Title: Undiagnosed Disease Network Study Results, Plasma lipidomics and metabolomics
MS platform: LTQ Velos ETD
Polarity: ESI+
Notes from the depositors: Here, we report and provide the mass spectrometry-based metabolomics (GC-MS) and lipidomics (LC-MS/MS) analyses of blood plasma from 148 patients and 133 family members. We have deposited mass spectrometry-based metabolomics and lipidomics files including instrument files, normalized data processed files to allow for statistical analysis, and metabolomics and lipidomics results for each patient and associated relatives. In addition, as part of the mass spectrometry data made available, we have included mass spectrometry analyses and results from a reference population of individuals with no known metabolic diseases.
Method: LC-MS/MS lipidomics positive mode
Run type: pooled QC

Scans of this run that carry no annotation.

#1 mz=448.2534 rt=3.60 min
top: 431.206
high: 318.194 430.321 413.223 169.058 448.258
mid: 115.056 123.036 97.046 99.005 141.044 157.111 109.128 137.061 113.089 187.092 111.101 429.315

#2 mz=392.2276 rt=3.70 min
top: 375.242 374.371
high: 357.214 99.078 113.029
mid: 157.002 97.110 332.282 329.364 115.156 101.115 123.070 341.278 149.035 356.373 111.126 127.088 262.195

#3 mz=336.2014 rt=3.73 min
top: 318.239
high: 319.235
mid: 123.160 114.978 276.280 215.228 301.178 97.115 300.277 141.080 101.115 131.176 204.164 222.151 138.126 278.297 121.130 248.229

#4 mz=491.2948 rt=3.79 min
top: 474.515
high: 475.330 362.243 457.339 432.306 473.436
mid: 123.128 157.063 113.129 434.289 115.071 319.308 137.141 111.084 131.106 456.437 171.148 433.314

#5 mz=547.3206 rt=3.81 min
top: 529.453 530.351
high: 417.343 528.820
mid: 487.407 512.444 418.329 489.468 501.497 459.437 449.098 511.552 503.528 416.480 447.379 470.414 359.247 473.269

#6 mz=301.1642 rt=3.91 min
top: 283.208
high: 284.199
mid: 255.286 241.161 213.273 265.133 259.194 227.216 257.282 201.226 243.152 273.304
low: 123.164 169.157 245.225 127.165 135.134 269.295

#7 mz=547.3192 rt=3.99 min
top: 529.480
high: 530.358 417.231 528.808
mid: 489.278 487.328 512.388 418.220 449.213 459.476 503.401 511.315 470.502 515.365 473.493 501.430 405.316 536.423

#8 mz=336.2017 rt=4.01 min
top: 318.244
high: 319.195
mid: 300.350 278.248 301.291 101.093 115.110 290.252 99.126 222.167 113.065 170.928 123.115 276.273 111.072 204.220 157.116 291.202

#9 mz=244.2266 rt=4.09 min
top: 100.085 226.207
high: 227.170
mid: 167.119 87.049
low: 209.262 121.087 198.234 184.219 216.182 199.127

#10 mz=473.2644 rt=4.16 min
top: 455.224
high: 456.272
mid: 437.241 427.343 413.264 343.287 385.258 438.406 415.204 417.363 329.250 341.289 123.132 397.470 283.216 355.217 369.312 255.265

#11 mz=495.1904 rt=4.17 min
top: 439.128 195.042
high: 495.190 369.182 313.120
mid: 181.026 283.110 165.031 245.094 383.066 179.047
low: 127.016 209.058 227.047 189.031

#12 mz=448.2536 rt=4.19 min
top: 431.256 392.164
high: 318.224 430.378 413.154 169.183
mid: 429.432 99.126 115.135 97.063 123.049 157.123 371.342 113.045 397.314 111.142 204.130 141.177

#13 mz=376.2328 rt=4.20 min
top: 359.180
high: 157.024 99.083 341.311 358.440
mid: 132.166 169.155 113.129 299.217 111.144 316.249 141.096 313.281 123.102
low: 127.092 301.212 101.110 125.029

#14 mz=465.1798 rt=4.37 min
top: 433.193 387.216
high: 409.164
mid: 408.319 447.353
low: 377.177 331.219 407.246 433.964

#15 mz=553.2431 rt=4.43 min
top: 495.196
mid: 535.315 493.360
low: 309.263 423.238 465.275 536.400 293.212 295.004 479.329 365.106 534.437 463.343 251.181 507.275 323.255 349.154 237.182

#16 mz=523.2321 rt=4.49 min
top: 465.260 505.487
high: 463.237 504.613
mid: 409.324 447.385 435.239 393.302 487.401 295.239 351.344 279.197 309.271 506.354 323.234 337.319 365.217 391.346

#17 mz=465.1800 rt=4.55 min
top: 433.230 387.250
high: 409.202
mid: 408.204
low: 331.207 447.343 377.117 407.245

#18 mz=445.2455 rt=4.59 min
top: 427.294 429.146 428.247
high: 436.895
mid: 409.373 399.348 387.196 426.388 385.207 371.278 410.254 400.418 347.047 333.113 369.105 357.293 181.157 368.131

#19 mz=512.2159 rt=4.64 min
top: 495.331
high: 494.409
mid: 503.290 184.150 493.417 477.311
low: 467.468 454.285 382.261 267.220 453.464 452.410 435.369 449.535 381.298 503.986 451.334 466.431

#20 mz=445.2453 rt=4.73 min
top: 427.312
high: 428.322 429.250
mid: 385.271 399.336 436.916 389.213 439.499 371.195 297.293 387.329 410.297 426.391 409.471 363.259 315.214 369.063 235.249

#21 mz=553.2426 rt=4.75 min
top: 495.319 535.416
high: 423.223 493.315
mid: 309.228 465.339 365.276 534.516 439.317 351.302 463.394 323.243 479.328 321.150 325.257 367.240 209.158 237.057

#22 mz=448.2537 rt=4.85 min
top: 431.227
high: 430.342 318.219 392.272 413.295 391.258
mid: 169.066 429.381 353.207 354.236 99.061 115.135 97.028 403.267 112.979 123.140 371.259 412.507

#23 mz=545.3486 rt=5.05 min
top: 527.432 528.310
high: 526.801 485.197 415.224 423.339 510.278
mid: 457.349 487.399 355.173 468.376 509.443 499.415 455.504 471.287 469.462 489.180 391.335

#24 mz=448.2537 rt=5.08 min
top: 431.269
high: 430.328 318.186 413.249
mid: 169.127 355.748 429.356 115.070 99.051 141.162 97.135 123.104 371.259 157.071 403.366 381.306 204.185 113.109

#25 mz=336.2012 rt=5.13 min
top: 318.222
high: 319.173
mid: 300.272 276.174 115.063 301.205 278.232 101.016 99.053 123.154 290.215 248.177 131.129 285.151 151.119 204.143 137.144 291.164

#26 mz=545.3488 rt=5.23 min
top: 545.352
high: 527.365 528.398 536.313
mid: 415.344 485.321 487.343 510.470 509.777 526.500 499.448 471.356 537.053 447.156 501.289 444.458 489.319 423.375

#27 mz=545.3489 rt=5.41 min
top: 536.093 527.425
high: 528.437 537.055 485.158
mid: 487.273 510.366 457.392 509.354 415.227 255.260 501.426 371.153 526.492 315.091 283.232 245.145 411.061

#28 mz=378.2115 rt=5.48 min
top: 360.347 99.137 361.242
high: 157.034 123.106 115.155 248.249 359.385 101.097 318.319 111.086 141.172 142.053 113.133
mid: 343.356 262.283 93.120 109.130

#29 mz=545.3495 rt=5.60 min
top: 273.319
high: 527.296 528.392
mid: 274.302 325.269 459.379 329.264 487.227 485.307 471.246 510.304 415.409 444.995 313.242 357.272 245.198 441.072 501.264

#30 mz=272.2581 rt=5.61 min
top: 272.260
mid: 254.255 100.071 255.141

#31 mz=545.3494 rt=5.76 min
top: 527.395 528.311
high: 444.961 526.444 273.228 510.356
mid: 415.366 487.304 413.172 283.203 385.226 484.697 509.292 274.252 450.210 441.319 184.203 446.360

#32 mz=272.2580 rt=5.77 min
top: 255.136 254.261
high: 100.080
low: 255.737 237.282 226.256 212.146

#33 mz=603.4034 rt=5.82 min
top: 545.400
mid: 491.372 321.258 277.238 559.413 515.423
low: 585.541 177.139 265.126 299.217 133.050 221.143 279.222 309.287 584.888 303.229 235.154 403.245

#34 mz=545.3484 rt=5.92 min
top: 527.391 528.243
mid: 487.364 526.375 509.464 510.367 415.300 457.278 485.136 227.082 508.615 253.139 417.301 469.314 184.102 267.258 471.217 447.226

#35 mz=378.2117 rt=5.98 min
top: 360.297 361.215 99.084
high: 248.211 97.038 115.069 141.167 123.037 112.998 111.040 157.093 359.389 101.069
mid: 95.078 289.356 139.105 155.052 318.137

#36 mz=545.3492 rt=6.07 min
top: 526.371 527.364
high: 528.298 415.314
mid: 487.328 425.354 186.211 179.125 392.364 510.471 126.164 499.510 267.201 299.269 439.345 481.530 274.299 428.245

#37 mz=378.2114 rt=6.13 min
top: 360.273 361.234
high: 99.034 115.062 123.085 141.110 112.993 156.998 97.081 248.166 111.100
mid: 101.109 343.211 109.062 318.374 311.263 359.304 321.221

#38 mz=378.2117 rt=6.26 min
top: 360.305 361.252 99.060
high: 248.185 115.123 157.113 141.140 101.111 111.102 359.277 113.032 343.240
mid: 290.202 123.139 109.109 151.179 125.049 191.131

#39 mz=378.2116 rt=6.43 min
top: 360.430
high: 99.081 361.309 115.060 97.069 248.187 359.365 141.180
mid: 111.088 113.132 157.161 101.138 343.245 137.170 95.069 342.361 142.134 139.072

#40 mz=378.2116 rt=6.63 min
top: 360.289 99.047
high: 115.106 361.266 97.094 359.408 156.978 248.128 141.150 113.112 123.045
mid: 111.105 101.133 343.297 155.132 319.201 320.320 131.085

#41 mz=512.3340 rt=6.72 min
top: 494.320
high: 495.352
mid: 184.095

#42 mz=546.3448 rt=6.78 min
top: 527.442
high: 528.388
mid: 184.094 185.098
low: 529.438

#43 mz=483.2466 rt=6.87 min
top: 184.073 483.248
high: 104.107 146.982
mid: 337.274 464.313
low: 439.222 299.258 185.077 258.110

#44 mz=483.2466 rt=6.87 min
top: 464.403
high: 465.368 184.095
mid: 104.120 147.011 359.320
low: 337.311 185.080 439.284

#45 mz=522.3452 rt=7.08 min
top: 504.421
high: 461.258 503.466
mid: 184.069 185.087 486.458 485.490
low: 186.073 458.463 457.480 502.507 505.354 467.427 468.480 462.300

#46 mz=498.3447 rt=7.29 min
top: 184.090 479.434 480.395
high: 185.092
mid: 186.104
low: 478.349 481.058 124.979

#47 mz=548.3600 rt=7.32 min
top: 529.438
high: 530.393 184.100
mid: 185.096
low: 528.615

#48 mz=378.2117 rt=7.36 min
top: 361.251 360.280
high: 99.043 113.073 115.147 318.166 248.165 157.110 123.076
mid: 359.344 97.016 111.153 141.090 101.088 289.830 137.155 343.253 95.107

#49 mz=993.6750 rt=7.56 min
top: 184.073 104.107 497.343
high: 496.340 498.345
mid: 185.077 479.332 105.110 478.329 480.335 186.077
low: 258.110 125.000

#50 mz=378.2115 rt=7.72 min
top: 360.316 361.214 99.069
high: 113.111 97.032 195.153 157.138 247.876 115.115 318.181 359.346 111.112 123.111 141.059
mid: 109.079 343.213 125.101 171.132

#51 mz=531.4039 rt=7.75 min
top: 184.073
high: 104.107 185.077
mid: 531.401 186.077 105.110 513.394 512.392
low: 348.339

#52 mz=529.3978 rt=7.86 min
top: 184.073
high: 104.107
mid: 185.077 512.392 105.110
low: 347.337

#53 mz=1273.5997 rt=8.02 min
top: 581.241
high: 525.178
mid: 637.306 393.084
low: 337.026 526.163 669.290 1056.025 1069.952 217.116 1204.142 191.243 436.915 643.079 543.801 672.129 464.800 851.898

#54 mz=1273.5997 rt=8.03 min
top: 637.352
high: 581.289
mid: 525.201

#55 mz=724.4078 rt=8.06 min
top: 706.552
high: 707.668
mid: 594.595 542.321 517.497 574.603 666.585 663.576 665.605 621.400 664.785 453.204 655.641 533.625 403.357 716.212 618.109 637.596

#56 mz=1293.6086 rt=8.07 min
top: 974.946 975.590
mid: 976.225
low: 1259.973 835.725 875.817 796.511 1207.301 1003.539

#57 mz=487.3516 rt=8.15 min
top: 469.403
mid: 346.392
low: 426.455 470.452 443.439

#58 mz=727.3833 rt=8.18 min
top: 669.331
high: 613.269 670.335
mid: 727.383 369.182 614.272 557.205

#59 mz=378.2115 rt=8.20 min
top: 319.228
high: 360.289
mid: 361.253 157.137 195.155 123.081 343.266 115.149 111.135 101.074 141.152 318.217 248.223 359.371
low: 320.288 171.044 342.137 95.100

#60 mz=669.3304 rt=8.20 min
top: 369.183 613.271
high: 557.208 669.333 313.121
mid: 614.274 181.026 370.187 283.110 558.210 245.094
low: 314.124 501.145 383.199 189.032 227.047 339.173 353.188

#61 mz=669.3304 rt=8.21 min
top: 613.441
mid: 557.379

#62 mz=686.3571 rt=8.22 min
top: 386.208 401.209
mid: 184.073 230.092 245.093 226.063 369.183 525.158 174.032 457.148 669.340 172.137 229.777 127.936 409.375 313.280 178.925 347.794

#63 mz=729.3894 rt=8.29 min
top: 671.439 670.460
mid: 669.462
low: 641.560

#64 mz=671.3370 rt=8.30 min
top: 370.186 614.271 369.182 615.275
high: 558.209 559.211 371.188 181.026 671.335 313.119 314.123
mid: 557.207 283.109 284.112 613.268 245.093 315.125 182.029

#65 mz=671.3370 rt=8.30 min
top: 614.436
high: 615.296
mid: 613.631 370.244 558.317
low: 369.257 559.299

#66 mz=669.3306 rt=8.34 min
top: 369.182 613.269
high: 557.206 313.120 669.331
mid: 181.026 283.109 245.093
low: 501.143 227.047 383.198 189.031 339.172 353.187 297.125

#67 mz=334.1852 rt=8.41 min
top: 317.219 316.371
high: 97.114 299.253
mid: 171.186 169.202 167.116 109.113 99.077 149.149 215.185 157.149 111.136 165.186 123.148 153.103 131.137 155.053

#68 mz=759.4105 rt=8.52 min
top: 401.208
high: 701.357
mid: 245.093 184.073 241.062 371.197
low: 402.212 301.156 645.293

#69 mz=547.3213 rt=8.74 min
top: 487.279 146.982 488.282
high: 341.305
mid: 342.308
low: 147.985 104.107

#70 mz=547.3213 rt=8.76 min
top: 487.346
high: 488.243
low: 529.459

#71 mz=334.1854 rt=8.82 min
top: 317.209
high: 316.237 101.124 149.143 169.129
mid: 171.141 97.081 113.130 215.243 115.091 109.115 299.177 141.035 123.150 157.122 99.088 110.978 204.156

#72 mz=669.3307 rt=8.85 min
top: 369.182 613.269
high: 557.206 669.331 313.120
mid: 181.026 283.109 245.094
low: 501.143 383.198 227.047 189.031 339.172 353.188

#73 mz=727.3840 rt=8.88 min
top: 709.522 669.470 597.329
high: 667.471 691.557 639.421 481.153
mid: 483.216 423.239 425.321 708.700 309.118 666.561 439.336 407.208 539.348 607.491 441.360

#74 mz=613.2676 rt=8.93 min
top: 313.120 557.206
high: 613.269 369.182
mid: 283.109 245.093 501.143 181.026 227.047
low: 189.031 297.125 327.135 257.057 241.062
